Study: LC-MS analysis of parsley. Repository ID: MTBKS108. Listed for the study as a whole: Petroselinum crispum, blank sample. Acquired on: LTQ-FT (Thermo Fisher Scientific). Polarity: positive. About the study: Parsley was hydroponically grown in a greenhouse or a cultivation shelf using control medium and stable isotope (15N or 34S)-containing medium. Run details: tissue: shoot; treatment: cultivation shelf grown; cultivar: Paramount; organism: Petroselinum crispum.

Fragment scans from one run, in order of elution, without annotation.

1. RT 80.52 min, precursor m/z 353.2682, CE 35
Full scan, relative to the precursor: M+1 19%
121.0579  2, 123.0061  3, 135.0957  3, 137.1703  2, 145.0424  2, 147.0860  2, 149.1470  3, 151.0031  2, 159.0085  3, 161.1308  3, 163.0793  6, 173.0817  5, 177.1336  4, 215.1828  2, 233.2484  2, 243.1986  36, 261.2242  100, 263.2047  5, 279.3112  11, 317.3231  6, 335.2238  53

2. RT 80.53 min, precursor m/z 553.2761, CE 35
181.1712  8, 275.0403  20, 287.1290  13, 293.0894  19, 299.1882  10, 317.2604  45, 321.0447  17, 353.3845  9, 367.4337  11, 371.3076  21, 385.4141  10, 388.4762  11, 389.1434  9, 405.0621  12, 419.4231  12, 436.3821  12, 445.2387  10, 453.5060  12, 454.3665  10, 495.2730  9, 497.3721  12, 507.2915  24, 509.2816  9, 511.2830  10, 517.3072  35, 522.9677  11, 534.6821  41, 535.4418  100

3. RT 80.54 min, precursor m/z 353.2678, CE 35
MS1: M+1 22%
123.1160  2, 135.1588  3, 137.1075  2, 149.0153  3, 151.1475  2, 159.1505  2, 161.0880  2, 163.0913  5, 173.0585  5, 177.0737  4, 179.1057  2, 187.1564  4, 201.1072  2, 233.1424  2, 243.1792  36, 261.2536  100, 263.3004  4, 279.2728  11, 317.3715  6, 335.2325  57

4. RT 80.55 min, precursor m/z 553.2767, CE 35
209.1880  17, 275.1132  15, 293.1401  20, 296.9789  20, 317.3762  79, 351.3880  18, 353.3142  21, 371.2107  26, 377.0312  31, 382.3167  20, 405.1680  19, 413.2977  15, 442.7776  27, 467.1539  32, 478.8775  24, 485.2652  28, 492.6812  22, 493.4592  16, 495.3943  21, 497.1180  17, 499.5150  14, 504.2745  25, 507.2491  38, 517.3998  38, 523.3013  23, 524.7032  20, 534.7839  100, 535.5711  84

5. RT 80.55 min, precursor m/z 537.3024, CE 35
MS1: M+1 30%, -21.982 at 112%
185.0005  18, 203.0360  100, 259.1232  94, 287.0916  9, 293.1677  11, 301.2124  13, 337.1221  8, 351.1385  11, 365.4196  18, 375.4420  76, 379.3578  19, 397.3789  9, 401.3766  10, 419.2795  19, 447.4421  11, 449.2104  14, 458.8657  13, 463.1841  14, 465.4487  20, 479.4136  17, 484.3171  8, 486.4843  9, 487.2837  9, 495.7248  12, 507.5119  9, 512.8974  9, 518.9764  67, 519.6937  11

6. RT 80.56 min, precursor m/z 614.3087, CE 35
204.0107  11, 323.1220  15, 334.3479  17, 338.2466  18, 348.0789  10, 370.2922  11, 407.1605  12, 421.4865  14, 425.2117  12, 437.8035  13, 453.1393  15, 471.2953  11, 480.3718  13, 484.5591  13, 490.5453  11, 508.3175  12, 529.4312  10, 533.2697  35, 539.3352  12, 541.3118  14, 556.4027  15, 568.4133  43, 569.7383  11, 576.4905  25, 577.5062  12, 581.3913  12, 595.5540  100, 596.3006  73

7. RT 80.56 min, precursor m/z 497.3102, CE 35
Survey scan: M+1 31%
173.1139  10, 174.0655  13, 182.9966  9, 204.1553  9, 242.1895  12, 244.2542  16, 259.2971  9, 261.2670  13, 262.2529  16, 300.3268  9, 313.9458  9, 317.3788  12, 318.3708  13, 324.2989  10, 328.3384  11, 335.2211  88, 342.4162  9, 351.3969  20, 352.3149  30, 364.3444  15, 370.4561  25, 378.4214  9, 388.2748  11, 426.2450  16, 444.5262  62, 461.3314  11, 462.3195  55, 480.3289  100

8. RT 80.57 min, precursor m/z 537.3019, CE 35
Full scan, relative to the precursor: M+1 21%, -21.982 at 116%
185.0627  19, 203.0340  94, 241.2021  10, 259.1292  67, 277.2932  11, 291.0185  11, 293.1818  13, 335.3806  10, 361.2819  26, 373.2884  13, 375.3244  80, 394.1761  11, 406.8972  24, 421.2464  11, 429.4465  12, 445.4301  11, 447.2181  15, 477.0239  9, 478.3489  9, 479.5654  13, 481.5734  37, 491.2039  17, 501.4523  20, 506.2632  16, 513.6059  8, 518.5426  20, 519.3948  100, 520.7175  12

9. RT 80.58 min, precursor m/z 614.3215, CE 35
344.3262  12, 363.1382  10, 380.2861  8, 397.3389  8, 405.7264  9, 419.5144  8, 433.6864  8, 461.4057  8, 470.2533  9, 480.5875  10, 495.4414  21, 525.4371  11, 539.5856  7, 551.0207  7, 556.1902  12, 567.6646  14, 568.5881  9, 575.9615  8, 577.3281  19, 578.4467  20, 581.4196  15, 582.3663  18, 583.0629  7, 586.6253  13, 587.8788  12, 595.5261  100, 596.5797  71, 597.4553  9

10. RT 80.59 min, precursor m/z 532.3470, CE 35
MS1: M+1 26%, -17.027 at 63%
261.1855  11, 267.1602  9, 273.1899  7, 331.3117  8, 335.2044  11, 336.3798  19, 351.3151  30, 353.2643  23, 354.1432  52, 369.1961  7, 389.2304  7, 393.3552  11, 407.4790  8, 408.3683  13, 419.8773  12, 433.2133  11, 442.5191  8, 448.2386  7, 461.3118  6, 463.4485  9, 474.5198  8, 487.3819  7, 497.5737  34, 498.4033  100, 514.9300  44, 515.6794  87, 516.7601  10, 525.0545  10

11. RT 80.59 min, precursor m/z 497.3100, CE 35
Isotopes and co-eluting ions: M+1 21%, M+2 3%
161.1259  6, 173.0546  7, 242.2014  8, 244.2786  10, 260.2430  6, 261.2554  12, 262.2678  16, 273.1829  6, 304.2380  11, 316.3816  12, 318.3542  13, 328.3012  6, 334.2655  12, 335.2842  46, 336.3575  100, 346.3294  7, 351.3569  6, 352.2544  15, 370.3485  15, 387.2879  5, 388.4184  8, 426.4747  7, 443.8404  12, 444.5155  28, 461.3129  5, 462.4154  40, 479.3901  14, 480.3616  48

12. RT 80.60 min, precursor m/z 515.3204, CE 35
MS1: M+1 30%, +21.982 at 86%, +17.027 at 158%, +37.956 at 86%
160.9394  8, 239.0691  12, 284.2327  7, 299.2818  11, 347.2145  12, 353.2889  17, 354.2969  15, 368.9139  8, 382.0888  9, 386.4146  7, 387.3656  8, 389.4233  8, 404.2104  9, 424.2191  12, 438.2661  14, 446.0425  12, 468.0185  11, 470.1677  11, 470.9846  7, 472.4319  11, 473.5386  12, 484.2833  28, 493.3564  11, 497.4398  23, 498.3193  100, 499.0555  19, 501.2288  9, 511.4976  13

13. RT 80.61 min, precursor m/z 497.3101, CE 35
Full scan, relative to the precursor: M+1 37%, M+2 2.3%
171.0693  6, 173.2145  8, 175.1425  6, 183.1192  10, 187.2017  6, 236.2858  7, 244.2754  9, 260.2852  7, 261.2068  27, 262.2579  21, 304.2019  8, 316.3105  8, 334.2661  11, 335.2701  66, 336.3779  100, 342.1636  11, 351.2360  7, 352.3390  19, 369.4327  12, 370.3947  25, 378.3192  8, 406.3506  7, 420.3135  6, 444.4406  37, 461.2727  7, 462.3444  37, 479.6512  23, 480.3604  45

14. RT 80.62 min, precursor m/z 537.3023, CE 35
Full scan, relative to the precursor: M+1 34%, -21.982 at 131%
185.0199  31, 203.0759  65, 211.2694  8, 259.0860  100, 279.7651  15, 281.0426  12, 335.2325  16, 351.3513  8, 365.3109  12, 369.3647  8, 375.4103  69, 381.2208  7, 387.1021  14, 397.3905  8, 419.1127  8, 429.4288  15, 476.5422  9, 479.2131  8, 481.4258  28, 487.1739  10, 491.3260  7, 495.3454  12, 501.2756  16, 505.6508  10, 518.7983  39, 519.4320  75, 520.5633  10, 528.2355  21

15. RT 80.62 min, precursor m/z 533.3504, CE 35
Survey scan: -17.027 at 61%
243.2800  11, 255.2864  8, 261.1096  8, 262.2909  7, 269.2073  8, 273.3356  7, 297.1245  8, 331.3817  6, 333.1556  7, 345.0739  8, 351.2457  6, 353.2958  40, 354.3004  33, 360.2263  7, 361.2576  7, 368.8374  6, 377.2975  8, 389.2333  10, 393.2339  9, 433.3035  6, 448.4662  5, 465.2427  10, 497.4210  33, 498.2967  100, 505.5334  15, 515.2521  84, 516.1863  30, 524.3322  11

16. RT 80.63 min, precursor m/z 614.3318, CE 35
287.1331  12, 312.1125  10, 333.1353  14, 369.8422  18, 391.4053  18, 437.2105  27, 465.4347  16, 468.3071  19, 469.5176  17, 475.5068  13, 483.5501  12, 486.4235  10, 495.1823  17, 521.3395  20, 525.9500  26, 539.5145  9, 556.1768  13, 567.4558  10, 572.7109  23, 578.1948  26, 579.3192  34, 580.0761  9, 582.4210  9, 583.5360  16, 595.3362  100, 596.3054  93, 597.1050  18, 605.5448  10

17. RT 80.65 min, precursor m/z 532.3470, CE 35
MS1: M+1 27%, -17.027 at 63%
262.2620  10, 279.0073  8, 303.2811  9, 333.2905  13, 335.3320  7, 336.1578  9, 351.3135  18, 353.0761  18, 354.1447  47, 354.9058  8, 373.2360  8, 375.2371  7, 389.2828  8, 399.1641  9, 407.4545  8, 448.2828  11, 459.2255  8, 471.3088  8, 487.3643  16, 489.3562  12, 497.6667  32, 498.4501  78, 504.8661  18, 511.6149  9, 514.4975  30, 515.4372  100, 516.2222  7, 517.3366  11

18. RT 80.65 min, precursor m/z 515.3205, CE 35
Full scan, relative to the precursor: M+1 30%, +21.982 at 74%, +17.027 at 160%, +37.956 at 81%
191.2451  9, 237.1458  6, 301.2161  7, 348.3422  18, 353.3732  16, 362.0253  10, 373.1237  11, 377.7028  12, 406.2249  6, 414.3779  6, 419.9984  5, 429.4768  6, 441.5107  7, 442.1599  10, 448.8969  8, 449.7800  6, 455.2322  13, 462.4427  12, 466.3986  6, 475.0618  8, 480.5420  10, 484.4425  7, 485.8804  6, 487.3748  11, 497.7133  17, 498.3944  100, 499.2814  6, 507.9291  12

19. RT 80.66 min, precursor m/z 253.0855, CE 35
123.0567  5, 129.0487  7, 133.1557  5, 135.1534  5, 151.0648  100, 152.0244  6, 153.0687  3, 157.0880  4, 171.2180  3, 174.9189  6, 176.9507  4, 179.2223  7, 184.9808  8, 193.2075  3, 195.2424  6, 197.2403  11, 207.1639  8, 209.1651  10, 211.0757  8, 212.1050  5, 217.2332  6, 221.1030  6, 224.1358  7, 225.1853  23, 231.8967  4, 235.1046  46, 236.0693  3, 238.1637  6

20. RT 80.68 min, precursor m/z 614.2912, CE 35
294.3672  9, 365.2689  11, 403.2145  10, 412.2805  10, 425.4898  9, 430.8949  10, 445.9157  17, 456.3422  10, 458.1044  13, 474.7111  16, 485.3574  10, 486.8409  11, 500.3192  15, 524.1707  9, 541.4861  11, 553.2615  14, 554.3729  14, 556.3859  25, 567.3502  15, 568.1475  11, 570.8765  21, 573.7913  9, 577.3978  20, 595.4123  100, 596.4235  58, 597.4672  14, 598.9928  9, 599.7071  10

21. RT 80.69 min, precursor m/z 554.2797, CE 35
193.0920  3, 274.9490  9, 285.2728  4, 317.2588  10, 327.3587  4, 331.2885  3, 363.8558  3, 376.1877  4, 377.1010  3, 387.7999  9, 404.0094  6, 411.4830  3, 430.1409  3, 437.4057  11, 453.4945  5, 465.4399  6, 490.1526  4, 493.4628  4, 495.2466  4, 496.1320  4, 507.5701  6, 508.4404  9, 509.6650  4, 518.4743  18, 523.5515  4, 535.5219  20, 536.5959  100, 537.4714  5

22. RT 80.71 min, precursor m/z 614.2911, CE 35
234.2405  13, 271.1072  11, 328.1974  11, 331.4045  14, 345.3240  10, 353.3899  15, 359.3277  12, 415.2650  10, 427.2221  13, 429.3163  19, 439.1248  11, 443.0595  12, 445.2672  10, 505.5997  10, 513.5914  13, 532.2602  26, 533.5724  13, 535.7729  11, 539.6906  10, 542.6501  31, 553.5237  13, 557.5697  15, 567.7868  11, 568.8622  10, 581.6269  24, 595.4481  100, 596.2802  52, 599.4343  15

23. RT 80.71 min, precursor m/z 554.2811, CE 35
224.1200  4, 238.8657  4, 261.1946  5, 267.2733  4, 275.0197  7, 294.0816  4, 299.2476  4, 309.1283  5, 318.2435  10, 355.2032  5, 361.3212  5, 371.2127  7, 381.3794  5, 415.1091  4, 420.3814  5, 453.3423  5, 454.5284  4, 463.0001  11, 480.3551  8, 483.4758  4, 491.5052  5, 493.4697  6, 507.5421  9, 510.3166  11, 518.5222  8, 526.3657  6, 535.3417  24, 536.6032  100

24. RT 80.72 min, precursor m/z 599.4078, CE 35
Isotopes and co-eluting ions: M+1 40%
221.1400  36, 263.2369  6, 273.1149  5, 281.2043  7, 299.1957  6, 311.2063  5, 317.1309  4, 329.3084  6, 331.2006  8, 345.4056  4, 361.3112  5, 364.3486  7, 365.3698  7, 373.4352  7, 377.1709  7, 391.4136  12, 413.4346  5, 415.2227  5, 419.3726  5, 441.4225  10, 506.7984  10, 507.4315  66, 525.4992  7, 553.3060  100, 563.4620  23, 571.1494  5, 580.8613  18, 581.4968  59

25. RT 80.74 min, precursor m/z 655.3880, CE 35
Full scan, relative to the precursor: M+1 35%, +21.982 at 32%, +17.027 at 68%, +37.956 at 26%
251.2787  7, 253.2275  7, 289.3034  7, 308.9387  6, 327.3794  6, 389.3617  8, 403.3887  12, 406.9352  12, 409.4317  7, 446.2933  10, 455.4337  12, 462.2192  12, 472.2372  12, 481.6829  7, 494.7574  10, 503.1572  13, 535.2518  8, 584.6525  7, 588.8213  8, 595.3115  22, 597.6369  12, 605.5720  7, 608.8157  14, 611.7792  14, 619.3773  7, 623.2070  10, 636.7308  100, 637.5209  98

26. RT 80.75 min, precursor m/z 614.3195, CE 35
277.1589  21, 327.1271  16, 328.2345  15, 332.3178  18, 356.3759  46, 367.1655  20, 371.3200  16, 426.3892  21, 450.4868  24, 455.1694  24, 457.4771  21, 479.2439  22, 480.2005  20, 496.9724  24, 518.2120  27, 525.0206  30, 540.2773  27, 550.3519  25, 563.5649  25, 567.6795  53, 568.4742  16, 571.3015  63, 582.5633  16, 585.4847  15, 595.3074  100, 596.5087  76, 597.3314  27, 604.8721  16

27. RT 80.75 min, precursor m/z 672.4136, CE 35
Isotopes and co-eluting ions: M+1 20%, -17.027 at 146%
295.1440  13, 325.2486  20, 327.3265  14, 348.3362  30, 365.7118  14, 368.3692  12, 388.4586  28, 415.2365  33, 418.9528  13, 449.3515  11, 497.0283  23, 508.9393  45, 531.4808  18, 535.1796  25, 548.2554  19, 559.4116  19, 583.6885  17, 587.5515  14, 598.4864  11, 605.5620  35, 609.4056  12, 625.6132  34, 626.4592  29, 629.5139  22, 630.2867  12, 653.4279  100, 654.4728  80, 655.5952  34

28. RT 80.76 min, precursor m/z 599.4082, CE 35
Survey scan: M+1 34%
203.1719  9, 207.1817  6, 209.1161  6, 221.2028  54, 247.2292  8, 273.1662  5, 277.1960  5, 281.3469  5, 285.2156  5, 287.3181  5, 299.1941  9, 309.3720  5, 313.1519  6, 363.9404  7, 365.4012  5, 391.4576  24, 397.0684  5, 425.3256  5, 427.0741  7, 441.2825  13, 457.5374  6, 489.4485  9, 507.4618  100, 525.5434  5, 553.2958  87, 563.2728  15, 580.4833  15, 581.4825  74

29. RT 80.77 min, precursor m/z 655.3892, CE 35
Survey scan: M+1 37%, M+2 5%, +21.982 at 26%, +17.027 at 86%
211.1805  9, 367.3617  8, 381.1764  12, 405.2957  8, 427.1097  10, 479.2784  8, 483.4202  8, 491.1685  11, 507.8788  8, 517.7070  9, 526.5397  10, 537.5237  13, 551.7098  8, 558.2136  11, 566.8212  11, 567.4482  8, 573.5317  14, 578.5991  8, 591.4426  15, 594.8332  11, 595.4816  12, 597.3199  12, 609.0031  8, 619.3006  10, 636.5823  85, 637.5793  100, 638.6047  14, 639.4355  10

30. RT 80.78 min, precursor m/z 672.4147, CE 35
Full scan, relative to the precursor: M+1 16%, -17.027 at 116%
340.3710  13, 389.4297  10, 404.3292  15, 467.4540  9, 475.5319  10, 480.1463  7, 500.4348  13, 514.4257  8, 531.7090  7, 538.4858  8, 540.8799  11, 561.3406  8, 564.3654  9, 574.7639  8, 583.7408  13, 594.2605  9, 609.4197  7, 610.6292  15, 611.8257  7, 613.6343  9, 626.3570  10, 627.2806  12, 629.0928  8, 640.5759  7, 650.1342  9, 654.3091  100, 655.3842  11, 662.9664  14
